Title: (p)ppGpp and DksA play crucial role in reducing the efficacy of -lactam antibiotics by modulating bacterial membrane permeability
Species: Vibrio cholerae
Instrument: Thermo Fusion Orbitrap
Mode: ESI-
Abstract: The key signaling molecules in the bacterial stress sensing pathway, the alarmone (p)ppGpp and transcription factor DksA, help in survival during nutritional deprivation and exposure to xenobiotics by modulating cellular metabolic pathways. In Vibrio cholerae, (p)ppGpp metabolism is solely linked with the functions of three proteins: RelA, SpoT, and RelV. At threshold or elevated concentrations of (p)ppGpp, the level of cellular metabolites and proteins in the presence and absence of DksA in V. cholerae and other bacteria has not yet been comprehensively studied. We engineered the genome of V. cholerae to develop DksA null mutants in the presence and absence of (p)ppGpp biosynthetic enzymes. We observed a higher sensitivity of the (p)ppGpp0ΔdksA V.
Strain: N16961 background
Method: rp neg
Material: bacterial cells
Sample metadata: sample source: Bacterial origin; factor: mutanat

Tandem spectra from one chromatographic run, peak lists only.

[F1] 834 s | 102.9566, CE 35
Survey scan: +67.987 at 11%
88.6521=999 75.7373=863 74.9890=864 63.0702=986 62.1093=959 58.7044=975

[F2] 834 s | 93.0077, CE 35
89.0953=999 83.1010=998

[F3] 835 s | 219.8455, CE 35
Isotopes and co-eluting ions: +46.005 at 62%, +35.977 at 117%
219.8453=808 183.4136=583 173.5426=999 153.3081=614 133.7110=548 133.7046=624 118.6398=602 115.4795=542 111.4569=511 106.9929=730 101.5890=603 98.4939=620 95.7084=532 69.2682=592 64.1615=560 63.4841=520 56.4874=610 51.2713=546

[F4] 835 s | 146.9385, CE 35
61.9881=999

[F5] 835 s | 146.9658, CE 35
61.9881=999

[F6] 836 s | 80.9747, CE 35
78.0174=832 65.0800=999 60.3524=860

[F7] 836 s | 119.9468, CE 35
117.5309=117 109.8145=118 101.2918=132 61.9880=999 57.8645=120 56.7192=127 54.0362=133 53.2974=145 53.0930=117

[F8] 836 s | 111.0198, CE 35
90.1431=804 83.9465=826 68.5577=859 61.3926=910 60.0436=793 58.5872=999 51.2337=998 51.0515=962

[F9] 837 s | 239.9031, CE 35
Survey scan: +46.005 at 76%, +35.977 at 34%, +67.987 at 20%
181.9625=927 113.1379=906 92.8828=922 81.0975=999 57.0653=941

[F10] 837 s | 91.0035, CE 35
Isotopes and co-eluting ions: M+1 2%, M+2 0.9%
85.7136=830 75.1044=893 55.0769=807 54.7025=999 52.1863=899 50.6393=769

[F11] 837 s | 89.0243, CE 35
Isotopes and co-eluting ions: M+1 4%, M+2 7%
89.0242=999 75.0811=130 62.0426=144 54.0238=141

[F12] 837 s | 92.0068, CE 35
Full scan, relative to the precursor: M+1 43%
61.5372=999 60.9010=983 58.6893=806 51.1763=850

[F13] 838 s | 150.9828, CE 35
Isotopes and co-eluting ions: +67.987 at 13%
107.1345=459 106.9927=663 84.1096=436 76.0199=523 63.0029=999

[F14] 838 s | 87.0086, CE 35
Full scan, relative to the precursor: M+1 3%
75.9830=875 74.3234=954 72.9120=926 65.1555=999 59.9640=902 56.7917=812 55.1447=909 50.1776=972

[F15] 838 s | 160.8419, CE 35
160.8414=999 132.9808=470 104.9857=415 70.9090=474 50.9850=446

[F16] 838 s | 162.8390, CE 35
162.8391=999 160.3595=427 133.2576=400 118.7577=457 106.0971=411 100.2969=433 92.8026=438 88.4703=406 79.1390=425 67.5979=374 66.1801=430 62.6413=439 53.8251=392 51.2610=407 50.7835=394

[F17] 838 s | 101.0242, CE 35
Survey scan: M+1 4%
88.6031=933 75.9954=968 67.9749=999

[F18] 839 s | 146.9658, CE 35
61.9881=999

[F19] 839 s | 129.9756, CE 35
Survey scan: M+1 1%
61.9881=999

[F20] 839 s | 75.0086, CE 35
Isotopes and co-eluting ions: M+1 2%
75.0085=999 70.9321=132 63.0827=120 62.3607=126 52.9938=122 52.9143=116 52.6070=117 52.0016=149

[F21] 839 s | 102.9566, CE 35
90.7264=943 89.7046=999 87.7477=911 79.5388=987 60.7135=942 56.5001=867 53.4471=994

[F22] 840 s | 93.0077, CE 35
80.0420=933 69.2568=999 68.2632=867 61.6284=839 61.2385=819

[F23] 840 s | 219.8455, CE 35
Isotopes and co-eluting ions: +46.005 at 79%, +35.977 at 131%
212.0164=833 158.7523=848 129.8669=999 127.6590=889 98.7564=851 72.6605=833 67.5848=790 55.5948=972 55.5871=772 53.7233=920

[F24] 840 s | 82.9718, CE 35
69.6654=946 54.1121=999
